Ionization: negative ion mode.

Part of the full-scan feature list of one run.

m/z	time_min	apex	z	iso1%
600.351	4.98	1.4e6	-	-
877.410	4.98	1.1e6	1	66
225.113	4.98	8.4e5	-	-
495.246	4.99	1.6e6	-	-
234.077	4.99	1.4e6	-	-
721.404	4.99	1.2e6	1	42
531.246	4.99	1.2e6	1	35
586.291	5.00	1.9e6	1	45
498.257	5.00	1.5e6	1	28
646.274	5.00	9.4e5	-	-
240.043	5.01	5.8e6	1	11
451.256	5.02	6.3e6	1	26
571.298	5.02	1.6e6	1	24
579.315	5.03	4.1e6	1	32
226.018	5.03	2.2e6	-	-
229.061	5.03	8.5e5	-	-
1023.552	5.04	4.5e6	1	59
137.024	5.04	3.2e6	1	10
575.203	5.04	1.5e6	1	34
301.072	5.04	1.3e6	-	-
692.399	5.05	4.1e6	1	37
445.212	5.05	1.5e6	1	26
788.399	5.06	4.5e6	1	44
237.077	5.06	1.1e6	-	-
863.324	5.06	1.0e6	1	49
766.345	5.06	1.5e6	2	74
654.299	5.07	4.3e6	1	31
301.083	5.08	8.4e5	-	-
672.309	5.09	1.0e6	-	-
716.300	5.11	2.0e6	1	39
317.197	5.11	1.9e6	1	17
504.166	5.11	1.9e6	1	20
503.197	5.11	1.3e6	1	26
644.315	5.11	8.6e5	-	-
125.096	5.11	3.9e6	1	9
542.263	5.11	2.0e6	1	33
441.235	5.11	1.3e6	-	-
335.161	5.11	9.5e5	-	-
538.361	5.12	1.8e6	1	31
634.794	5.12	1.2e6	2	75
